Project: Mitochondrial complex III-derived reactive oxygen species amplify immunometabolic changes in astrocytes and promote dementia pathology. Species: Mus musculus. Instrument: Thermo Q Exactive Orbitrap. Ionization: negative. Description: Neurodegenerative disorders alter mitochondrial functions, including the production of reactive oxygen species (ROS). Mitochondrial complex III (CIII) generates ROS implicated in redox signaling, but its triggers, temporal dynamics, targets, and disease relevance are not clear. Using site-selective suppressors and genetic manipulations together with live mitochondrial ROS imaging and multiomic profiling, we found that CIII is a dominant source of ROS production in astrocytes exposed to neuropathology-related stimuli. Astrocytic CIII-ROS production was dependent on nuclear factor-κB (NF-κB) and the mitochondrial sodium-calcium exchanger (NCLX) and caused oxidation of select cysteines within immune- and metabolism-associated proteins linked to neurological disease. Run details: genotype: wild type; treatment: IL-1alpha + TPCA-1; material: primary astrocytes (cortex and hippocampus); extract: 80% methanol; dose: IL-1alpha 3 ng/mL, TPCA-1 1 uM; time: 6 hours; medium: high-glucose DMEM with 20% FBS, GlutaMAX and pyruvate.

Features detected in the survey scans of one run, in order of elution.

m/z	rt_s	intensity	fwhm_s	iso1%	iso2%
122.025	64	3.6e5	52	-	-
112.015	70	9.6e4	8	-	-
121.041	70	3.1e4	17	-	-
142.025	73	3.0e4	23	-	-
114.936	85	5.2e4	19	-	-
121.041	85	3.4e4	19	-	-
114.936	100	5.0e4	310	-	-
867.517	101	4.5e4	7	54	-
869.531	101	4.2e4	10	-	-
817.503	102	1.0e5	9	38	-
843.517	102	7.1e4	9	42	-
845.531	102	5.6e4	9	53	-
841.502	102	4.5e4	9	-	-
951.575	102	2.7e4	5	-	-
655.421	104	2.6e5	11	49	14
305.179	104	1.5e5	11	22	-
915.598	104	8.8e4	8	77	35
819.517	104	6.3e4	9	-	-
844.562	104	5.5e4	17	-	-
691.398	104	5.3e4	13	-	-
795.518	104	4.4e4	9	-	-
842.551	105	1.3e5	14	50	-
489.277	105	1.1e5	11	39	-
890.591	105	1.0e5	16	52	-
701.535	105	8.7e4	12	56	-
589.414	105	5.2e4	10	-	-
485.069	105	4.4e4	8	-	-
605.409	105	3.5e4	7	-	-
447.384	105	3.2e4	8	-	-
599.359	105	3.1e4	6	-	-
675.520	105	3.1e4	7	-	-
462.205	105	3.0e4	10	-	-
727.443	105	2.7e4	6	-	-
764.520	106	3.6e5	17	47	-
864.576	106	3.5e5	13	46	-
788.519	106	2.2e5	12	43	-
165.041	106	1.9e5	18	-	-
892.607	106	1.7e5	13	45	-
772.528	106	1.7e5	17	62	-
703.552	106	1.4e5	13	47	-
313.078	106	1.4e5	14	-	-
894.622	106	1.3e5	14	52	30
433.140	106	8.9e4	13	-	-
695.312	106	8.4e4	10	42	-
868.569	106	8.3e4	17	66	-
775.546	106	7.5e4	18	-	-
870.580	106	7.5e4	12	-	-
852.611	106	7.1e4	12	63	-
852.574	106	5.4e4	13	53	-
421.226	106	5.1e4	10	-	-
242.176	106	4.2e4	10	-	-
96.292	106	3.4e4	11	-	-
93.401	106	3.0e4	10	-	-
791.567	107	2.7e5	17	-	-
844.606	107	2.6e5	15	54	-
239.060	107	2.5e5	23	-	-
762.505	107	2.0e5	18	60	-
746.513	107	1.8e5	13	73	-
738.508	107	1.3e5	20	52	-
751.546	107	8.9e4	21	-	-
742.538	107	7.0e4	24	52	-
467.305	107	6.9e4	13	-	-
814.560	107	6.3e4	12	-	-
223.028	107	6.3e4	25	-	-
850.596	107	5.7e4	18	-	-
816.533	107	5.2e4	14	-	-
862.559	107	5.1e4	16	-	-
805.580	107	4.8e4	15	-	-
90.958	107	4.3e4	10	-	-
914.589	107	4.1e4	8	-	-
816.576	108	3.4e5	15	47	-
465.288	108	1.3e5	13	26	-
824.581	108	6.7e4	17	51	-
858.521	108	5.0e4	23	-	-
489.343	108	4.6e4	14	-	-
142.026	108	3.7e4	52	-	-
826.561	108	3.7e4	11	-	-
838.560	110	2.9e5	18	46	-
722.513	110	2.4e5	21	57	19
388.155	110	2.0e5	15	-	-
287.142	110	1.4e5	17	37	-
774.543	110	1.3e5	19	-	-
339.200	110	1.1e5	14	-	-
716.523	110	8.5e4	24	-	-
794.546	110	8.2e4	19	-	-
792.541	110	7.3e4	11	49	-
467.265	110	6.5e4	10	-	-
854.589	110	5.8e4	16	51	-
786.529	110	5.1e4	18	64	-
871.586	110	4.6e4	19	-	-
826.595	110	3.8e4	17	-	-
888.572	110	3.2e4	10	-	-
832.606	110	3.0e4	11	-	-
834.529	111	2.4e5	18	45	-
325.184	111	2.3e5	15	19	-
750.543	111	2.0e5	20	-	-
836.544	111	1.8e5	19	49	-
883.534	111	1.8e5	15	54	-
141.019	111	9.4e4	28	-	-
776.558	111	9.0e4	21	52	-
547.261	111	8.2e4	17	-	-
700.528	111	5.5e4	17	-	-
388.252	111	4.9e4	18	-	-
389.291	111	4.7e4	10	-	-
752.554	111	4.4e4	13	-	-
832.512	111	4.1e4	12	-	-
714.507	111	3.9e4	11	-	-
359.296	111	3.8e4	7	-	-
766.540	112	4.1e5	21	46	16
885.549	112	3.7e5	19	53	19
810.529	112	1.9e5	18	52	-
788.545	112	1.7e5	19	-	-
272.119	112	1.6e5	17	33	-
820.566	112	1.4e5	15	58	-
846.621	112	1.1e5	26	58	-
804.576	112	1.0e5	17	-	-
857.517	112	9.4e4	18	-	-
473.218	112	9.2e4	17	32	-
293.179	112	8.3e4	13	-	-
297.280	112	8.3e4	19	-	-
343.170	112	8.0e4	17	-	-
789.611	112	6.2e4	25	-	-
808.513	112	5.7e4	12	-	-
241.056	112	4.5e4	13	-	-
309.172	112	4.5e4	35	-	-
121.041	112	4.0e4	55	-	-
70.565	112	3.3e4	7	-	-
73.250	112	3.1e4	7	-	-
321.174	112	2.8e4	7	-	-
792.576	113	2.7e5	21	45	-
311.168	113	2.2e5	15	20	-
333.280	113	2.0e5	17	20	-
311.295	113	1.2e5	17	-	-
393.228	113	1.1e5	14	-	-
205.159	113	9.6e4	17	-	-
812.543	113	8.2e4	21	46	-
250.145	113	7.6e4	17	-	-
303.218	113	6.5e4	14	-	-
445.199	113	6.1e4	17	-	-
283.243	113	5.6e4	15	-	-
389.159	113	5.4e4	13	-	-
356.263	113	4.8e4	19	-	-
221.154	113	4.3e4	22	-	-
341.206	113	3.8e4	11	-	-
384.312	113	3.6e4	12	-	-
72.985	113	3.1e4	6	-	-
357.280	113	3.0e4	12	-	-
309.280	114	2.7e5	15	24	-
761.581	114	2.5e5	22	52	-
354.247	114	1.7e5	18	29	-
280.135	114	1.2e5	18	35	-
302.220	114	1.1e5	14	-	-
297.152	114	1.0e5	12	-	-
339.209	114	8.6e4	15	-	-
319.264	114	8.4e4	19	-	-
281.236	114	7.3e4	12	-	-
411.239	114	7.1e4	18	-	-
760.514	114	6.4e4	20	48	-
291.233	114	5.8e4	13	-	-
317.225	114	5.6e4	13	-	-
363.209	114	4.9e4	14	-	-
717.526	114	4.7e4	15	-	-
283.251	114	4.2e4	14	-	-
342.247	114	3.8e4	7	-	-
219.175	114	3.5e4	14	-	-
787.595	114	3.4e4	14	-	-
789.548	116	8.9e4	23	-	-
759.565	116	8.2e4	18	-	-
459.243	116	4.4e4	10	-	-
309.109	116	3.9e4	11	-	-
319.241	116	3.8e4	7	-	-
377.236	116	3.1e4	11	-	-
122.025	117	4.0e5	6	-	-
307.264	117	2.8e5	15	26	-
211.134	117	2.2e5	11	-	-
274.124	117	1.6e5	18	35	-
295.264	117	1.3e5	18	25	-
341.269	117	1.3e5	19	27	-
266.119	117	9.0e4	11	-	-
258.103	117	4.3e4	10	-	-
347.259	117	3.8e4	8	-	-
240.059	117	3.5e4	18	-	-
70.314	117	3.4e4	10	-	-
70.818	117	3.4e4	13	-	-
75.810	117	3.1e4	9	-	-
301.217	118	4.1e5	14	-	-
259.111	118	2.7e5	14	29	-
447.215	118	5.3e4	10	-	-
295.093	118	5.2e4	9	-	-
763.559	118	4.9e4	9	-	-
790.615	118	4.6e4	19	-	-
747.566	118	3.6e4	7	-	-
307.145	119	3.5e5	11	22	-
277.217	119	3.2e5	14	19	-
458.239	119	1.4e5	17	-	-
351.220	119	7.0e4	11	-	-
293.249	119	5.8e4	15	-	-
239.067	119	4.4e4	10	-	-
317.250	119	4.1e4	12	-	-
94.990	119	3.2e4	18	-	-
